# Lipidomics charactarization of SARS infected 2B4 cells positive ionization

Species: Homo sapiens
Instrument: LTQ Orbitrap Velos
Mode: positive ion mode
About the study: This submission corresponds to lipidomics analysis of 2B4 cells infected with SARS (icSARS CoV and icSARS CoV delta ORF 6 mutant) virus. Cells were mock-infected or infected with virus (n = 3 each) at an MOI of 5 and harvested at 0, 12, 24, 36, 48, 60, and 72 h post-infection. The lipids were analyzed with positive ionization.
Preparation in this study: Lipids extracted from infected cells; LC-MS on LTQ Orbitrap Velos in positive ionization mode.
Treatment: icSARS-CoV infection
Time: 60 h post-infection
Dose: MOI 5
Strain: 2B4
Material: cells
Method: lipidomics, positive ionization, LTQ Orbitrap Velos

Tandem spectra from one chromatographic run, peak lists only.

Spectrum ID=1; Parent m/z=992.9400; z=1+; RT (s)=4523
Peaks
577.665=3.7
578.642=13.9
579.656=16.8
580.563=17.0
581.573=12.0
605.598=26.4
606.632=59.2
607.580=59.3
608.616=7.5
609.647=5.2
634.712=3.2
635.635=4.2
662.596=6.1
663.737=10.9
664.717=7.7
665.767=8.9
689.713=19.8
690.762=77.5
691.693=100.0
692.681=39.0
693.792=55.6
718.788=18.5
719.713=35.1
975.943=21.4

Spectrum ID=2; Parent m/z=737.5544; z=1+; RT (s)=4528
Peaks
155.024=4.5
184.084=15.9
185.231=8.5
186.076=14.9
227.193=4.4
262.176=4.5
263.261=100.0
265.308=6.7
266.113=5.4
285.263=4.7
301.284=5.4
401.388=4.2
436.955=5.3
450.255=5.1
452.061=6.3
453.393=7.4
455.273=7.2
475.338=21.6
481.197=4.9
484.434=5.2
509.527=4.4
534.513=4.1
557.769=3.9
565.340=3.8
582.591=6.1
591.610=8.5
602.468=4.2
608.561=4.4
613.654=17.3
622.426=4.8
663.567=32.6
677.174=7.6
695.393=5.0
702.040=4.3
719.654=16.4
720.408=10.4

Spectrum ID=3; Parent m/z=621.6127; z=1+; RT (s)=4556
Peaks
113.082=7.1
141.093=16.8
155.147=31.2
169.122=27.7
183.125=21.3
197.127=17.6
211.222=23.0
221.235=3.4
225.259=22.6
239.234=50.3
249.312=8.5
267.253=3.7
291.346=5.2
297.367=35.0
305.360=8.2
309.296=37.4
313.219=3.0
323.277=11.9
337.389=6.1
340.314=3.9
364.314=3.3
365.346=100.0
366.383=3.9
393.465=8.2
443.068=3.1
499.457=6.8
521.218=3.5
531.713=4.2
565.427=10.7
567.923=3.9
571.444=4.1
587.314=3.3
603.630=30.5
604.548=9.6

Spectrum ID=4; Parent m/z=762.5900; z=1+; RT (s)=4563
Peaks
184.022=100.0
185.016=24.0
186.000=12.7
378.304=4.2
577.556=10.7

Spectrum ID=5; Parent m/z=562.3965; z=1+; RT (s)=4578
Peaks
149.153=4.1
191.195=7.5
196.950=7.2
244.297=3.6
250.273=7.6
278.166=8.2
279.323=4.3
305.276=3.7
341.421=4.1
342.199=3.7
365.431=5.8
368.273=5.0
370.273=3.8
387.343=4.0
388.345=3.4
397.379=5.9
399.832=4.4
417.781=4.2
422.338=4.4
429.353=4.0
436.269=3.8
449.437=5.6
450.427=9.1
463.688=4.5
472.345=7.0
474.793=4.1
475.410=8.5
502.306=14.1
503.611=4.5
517.192=4.3
526.550=10.7
535.030=19.3
544.411=100.0
545.528=39.5
546.276=3.5
559.184=6.9

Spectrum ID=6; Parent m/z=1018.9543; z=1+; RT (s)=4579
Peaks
605.611=88.2
607.454=3.5
633.619=41.6
635.616=5.6
661.683=8.0
663.668=8.3
689.664=23.3
691.761=13.0
717.710=100.0
719.734=73.3
745.753=15.6
1002.042=8.9

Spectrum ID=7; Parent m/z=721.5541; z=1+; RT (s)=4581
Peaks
184.024=100.0
185.047=18.9
186.024=4.6
580.632=4.3
595.466=22.6
597.672=10.1
606.385=35.5
623.541=3.3
661.491=17.7
703.447=11.8
704.565=19.8

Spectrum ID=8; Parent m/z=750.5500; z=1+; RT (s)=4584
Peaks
184.134=7.2
359.320=12.8
361.238=19.7
364.248=100.0
365.377=9.4
366.339=4.0
387.335=45.1
390.258=59.5
392.283=23.8
609.584=12.6
626.611=5.6
707.708=12.2
732.615=36.3

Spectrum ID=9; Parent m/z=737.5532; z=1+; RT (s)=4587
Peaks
183.997=18.3
186.052=15.5
203.162=8.1
245.191=6.3
249.230=8.0
263.268=100.0
287.776=5.4
301.304=5.6
369.294=20.1
455.407=11.7
457.528=9.6
468.504=7.3
473.402=10.2
475.250=12.0
478.047=5.4
533.385=8.7
535.190=6.4
571.720=7.6
591.628=29.8
596.505=12.6
601.514=6.3
613.557=18.3
622.351=5.7
625.675=5.8
635.335=8.4
652.519=8.2
663.448=12.8
664.389=14.3
677.672=8.7
679.794=8.1
681.535=7.3
695.474=7.9
702.664=5.8
719.650=40.6
720.725=14.7
729.236=6.8

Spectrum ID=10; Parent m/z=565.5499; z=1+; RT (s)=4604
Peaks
123.059=6.1
125.115=5.6
141.129=24.8
169.203=39.4
183.146=20.8
193.085=6.5
211.158=7.1
225.255=22.9
239.248=40.2
253.309=25.6
267.195=11.7
281.273=46.1
285.331=4.8
297.230=19.7
299.309=14.9
308.240=6.2
309.339=100.0
311.224=6.4
313.155=7.0
325.326=18.1
336.395=8.8
341.412=7.1
354.664=7.3
439.354=18.9
453.525=4.5
471.096=6.5
491.570=5.6
505.032=10.2
523.137=10.1
529.268=7.5
530.299=4.6
537.521=6.0
547.421=53.8
548.364=49.6
556.904=22.1
557.509=12.4

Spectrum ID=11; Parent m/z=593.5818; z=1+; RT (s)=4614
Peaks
113.152=7.9
136.178=7.8
141.086=15.6
155.104=10.7
163.950=3.2
169.158=8.0
197.237=11.4
211.250=25.1
222.143=3.3
225.276=8.7
235.260=3.8
239.215=16.3
252.253=4.0
253.254=16.8
257.270=3.7
263.287=7.0
270.085=3.4
274.232=4.0
281.277=29.8
291.314=11.1
297.309=10.4
309.357=41.8
323.373=4.3
325.388=6.5
327.349=4.6
337.342=42.7
338.103=3.9
452.290=4.7
483.220=3.4
490.394=4.9
503.772=4.2
575.443=7.2
576.515=3.4
577.815=5.5
585.215=100.0
593.588=77.1

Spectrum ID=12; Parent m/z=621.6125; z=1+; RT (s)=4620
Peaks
141.115=24.0
155.122=46.9
169.215=15.2
183.130=21.1
197.233=32.1
211.213=40.4
221.278=5.1
239.254=17.1
253.206=17.4
254.210=8.0
263.245=6.5
267.334=18.0
269.340=9.2
281.227=57.1
285.113=12.5
291.334=6.9
297.347=22.5
309.212=9.6
312.270=8.0
320.355=5.0
325.365=27.0
337.321=100.0
339.303=5.7
347.311=9.5
351.372=12.5
354.187=8.0
365.310=21.7
375.429=5.4
383.469=7.8
393.474=12.3
424.441=6.2
488.264=8.4
498.371=6.7
565.310=14.8
603.622=43.6
606.124=6.0

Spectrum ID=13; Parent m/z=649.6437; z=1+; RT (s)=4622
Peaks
127.133=17.3
141.179=19.2
153.152=4.8
155.081=25.7
156.092=6.4
169.162=51.5
183.157=35.5
197.135=20.7
211.239=39.3
225.254=25.1
239.166=45.1
253.313=30.0
257.258=4.7
267.252=25.4
277.251=4.7
281.308=19.3
291.353=5.6
295.349=14.3
297.298=54.0
298.022=6.4
331.317=4.7
337.364=50.8
342.197=7.3
374.402=8.4
375.453=81.3
376.435=11.7
384.449=5.0
392.218=9.2
393.403=100.0
394.453=12.7
589.901=7.6
593.445=13.3
613.736=6.5
619.675=13.9
631.660=96.2
632.574=58.1

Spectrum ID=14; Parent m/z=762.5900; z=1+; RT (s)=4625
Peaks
184.011=100.0
185.026=22.6
186.072=11.6
378.351=3.5
577.625=14.0
621.659=4.5

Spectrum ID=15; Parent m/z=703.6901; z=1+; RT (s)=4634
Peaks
184.024=100.0
340.299=4.1
364.230=15.3
365.242=13.7
373.423=5.2
391.424=12.6
419.435=8.7
685.567=21.1
695.001=3.5

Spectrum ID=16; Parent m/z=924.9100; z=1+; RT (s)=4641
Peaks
293.261=10.9
298.910=24.1
368.099=11.4
577.615=54.8
578.767=48.1
579.618=64.8
581.662=10.1
587.735=11.0
594.576=11.7
596.092=15.1
603.691=10.7
605.644=25.0
622.678=7.6
623.474=12.6
625.594=48.4
640.691=16.4
641.717=7.0
642.659=30.4
643.595=23.3
647.806=25.6
648.647=11.3
650.576=9.8
651.640=31.7
665.604=31.1
683.626=7.6
735.890=9.5
755.760=6.8
785.856=11.3
821.695=12.4
836.682=6.9
865.740=9.4
867.544=10.7
871.943=6.9
906.796=10.5
907.804=100.0
909.447=6.9

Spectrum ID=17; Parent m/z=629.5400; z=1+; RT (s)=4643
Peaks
173.134=3.7
201.152=3.0
267.279=5.7
269.234=3.8
271.226=5.1
289.203=6.9
327.296=3.0
341.270=100.0
342.258=47.6
343.308=26.7
345.294=23.0
573.760=4.4
611.541=3.9
612.701=4.3

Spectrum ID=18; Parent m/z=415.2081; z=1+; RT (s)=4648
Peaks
119.055=100.0
126.955=7.8
133.058=5.9
247.096=3.4
277.040=11.2
279.153=3.2
295.096=26.9
397.298=5.6

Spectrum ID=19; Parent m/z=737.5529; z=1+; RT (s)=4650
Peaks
184.045=8.8
185.095=9.1
203.119=8.1
227.169=6.7
229.169=9.7
245.223=11.5
255.176=9.3
263.226=100.0
265.317=23.9
319.198=7.3
401.269=12.2
415.510=8.6
447.416=11.6
474.057=11.5
475.446=17.4
576.665=6.9
596.534=6.6
597.511=7.9
601.460=13.9
602.679=8.0
604.463=10.8
608.506=21.3
613.651=23.3
621.473=9.5
625.613=16.0
639.680=10.8
663.616=34.6
664.599=17.6
677.499=7.0
678.186=7.5
681.460=11.6
693.794=6.4
695.531=18.1
702.109=6.9
719.719=29.3
720.640=12.5

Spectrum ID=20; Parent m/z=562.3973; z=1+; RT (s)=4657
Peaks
125.089=5.2
135.088=12.4
160.086=6.2
175.182=10.0
187.114=4.7
192.075=7.3
195.172=9.2
235.895=10.4
251.213=28.8
261.972=12.4
279.215=14.1
311.217=6.3
338.407=23.5
342.033=18.8
365.142=7.6
376.380=6.0
399.355=17.2
414.291=18.0
416.181=12.7
419.317=11.2
427.256=6.2
428.510=19.7
466.434=5.9
471.035=16.7
475.519=9.8
490.303=28.2
492.965=8.3
501.520=10.4
504.424=5.7
506.517=23.8
518.478=7.8
527.271=32.2
534.398=7.5
544.592=100.0
545.414=6.3

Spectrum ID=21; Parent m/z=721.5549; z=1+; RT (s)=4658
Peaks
184.014=100.0
185.066=15.4
469.253=5.4
579.428=3.3
595.316=22.5
596.300=4.2
597.511=7.5
606.414=27.5
661.536=16.5
662.624=3.0
691.704=4.4
703.490=12.2
704.512=25.5

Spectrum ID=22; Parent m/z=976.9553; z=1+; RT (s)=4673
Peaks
274.918=20.9
366.857=24.8
419.135=47.7
439.502=14.6
577.410=26.6
591.714=21.2
603.682=26.5
604.439=18.4
610.767=45.4
623.369=22.2
630.839=42.1
631.681=48.3
632.754=16.3
633.815=24.2
645.666=46.0
647.523=23.8
657.831=18.7
675.641=25.8
677.825=34.8
691.636=29.6
695.819=24.6
696.708=25.4
703.717=52.7
705.739=22.0
717.711=56.6
721.760=25.5
733.789=20.8
764.375=17.8
791.507=33.0
814.665=23.4
860.449=22.0
874.430=23.3
877.458=32.9
892.864=41.9
958.520=100.0
959.761=57.5

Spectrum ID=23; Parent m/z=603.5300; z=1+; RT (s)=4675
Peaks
135.124=5.2
149.106=3.3
163.163=2.0
165.173=2.3
245.239=2.5
247.267=7.9
263.173=6.2
265.214=58.3
266.283=2.8
267.297=3.5
291.292=2.5
313.248=2.0
319.323=10.0
321.303=13.0
322.294=2.0
339.307=8.1
341.330=21.9
347.307=2.8
529.493=13.3
547.438=2.5
585.627=3.4
586.477=2.0
603.537=100.0

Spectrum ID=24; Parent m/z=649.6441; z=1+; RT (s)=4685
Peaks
127.019=8.5
141.110=24.5
155.172=34.1
169.105=41.7
183.198=17.2
197.223=26.3
211.224=29.5
225.205=33.3
239.212=31.7
253.293=20.7
254.293=9.1
265.265=5.9
281.278=33.8
282.235=7.1
284.269=10.9
285.215=7.5
292.339=8.5
297.304=17.4
309.325=21.9
310.333=6.2
325.345=27.0
326.256=9.4
339.376=10.1
365.293=43.2
367.317=8.7
375.455=37.4
376.386=13.8
384.434=7.4
392.694=8.9
393.465=46.2
394.419=8.1
590.803=8.7
593.397=18.1
607.397=8.4
631.777=100.0
632.664=87.0

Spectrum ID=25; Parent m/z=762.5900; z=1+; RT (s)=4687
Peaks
184.014=100.0
185.011=22.2
186.031=9.0
577.541=11.9
621.591=4.0

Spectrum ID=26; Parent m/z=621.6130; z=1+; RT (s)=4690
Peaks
125.092=16.0
141.042=15.4
151.154=16.8
169.101=37.8
197.220=40.4
211.146=41.9
224.995=33.5
239.226=70.3
245.272=7.5
249.315=13.8
253.256=22.3
267.273=12.2
281.333=11.2
293.248=12.3
297.327=46.5
309.380=55.1
313.355=16.4
336.963=22.0
347.389=81.3
349.371=10.8
362.330=17.7
365.382=100.0
366.405=9.5
379.406=10.0
431.421=7.8
451.415=9.2
476.352=12.9
487.349=12.2
547.738=11.1
562.009=7.6
577.587=10.9
582.956=7.9
586.454=13.7
603.785=94.5
604.485=23.1
605.469=22.2

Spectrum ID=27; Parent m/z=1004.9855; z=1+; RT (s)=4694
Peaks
339.198=25.2
532.414=11.7
578.556=15.1
605.710=64.6
619.599=15.9
620.635=36.5
629.608=17.1
635.948=13.8
653.800=19.9
675.755=12.7
676.532=19.7
677.458=13.0
679.337=10.3
705.784=48.5
717.770=14.5
719.729=12.9
723.389=29.6
731.941=23.2
743.715=26.7
748.001=11.6
748.926=25.7
794.886=10.7
802.587=17.7
804.700=20.4
853.080=20.9
868.631=13.1
884.683=11.1
919.803=18.3
944.364=11.2
945.633=12.3
951.038=11.0
959.514=10.4
970.988=11.5
986.770=38.5
987.736=100.0
988.952=18.9

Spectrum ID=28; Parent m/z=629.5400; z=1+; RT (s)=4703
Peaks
145.025=3.1
267.286=3.4
271.244=8.0
289.238=7.7
341.279=100.0
342.311=40.2
343.352=21.5
345.276=27.6
346.241=3.3
611.383=4.7
612.518=6.5

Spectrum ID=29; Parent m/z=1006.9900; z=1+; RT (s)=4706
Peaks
264.211=19.2
372.257=31.1
502.517=24.8
520.830=72.6
557.491=19.7
565.695=36.4
577.581=32.8
584.593=39.2
619.609=27.4
622.127=51.0
623.516=40.3
648.898=32.6
651.398=52.2
659.874=46.6
663.884=40.4
669.764=26.5
675.769=89.6
676.867=16.5
678.392=28.2
682.763=64.8
683.570=22.3
705.852=100.0
711.727=21.5
725.791=36.5
733.918=31.0
748.301=33.0
751.919=18.2
768.792=18.5
844.657=14.2
860.628=43.2
948.790=36.3
949.569=40.4
978.851=27.3
987.116=81.9
988.901=97.0
989.876=75.8

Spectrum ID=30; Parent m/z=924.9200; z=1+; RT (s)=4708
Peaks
283.159=10.3
295.040=5.0
299.005=9.6
303.094=8.6
313.216=4.5
367.686=3.5
467.344=3.5
502.861=4.1
577.670=36.3
578.611=7.4
579.720=34.7
593.831=4.5
597.638=5.9
603.527=12.0
605.658=12.3
623.642=8.0
624.616=7.2
625.634=23.5
628.614=9.0
643.746=10.9
650.636=8.1
651.667=35.4
664.590=10.4
665.531=16.6
668.810=4.9
683.840=4.8
742.424=6.0
771.620=4.8
773.584=4.6
797.732=7.4
847.176=4.4
865.578=6.3
882.112=3.9
889.728=9.6
890.965=5.7
907.742=100.0
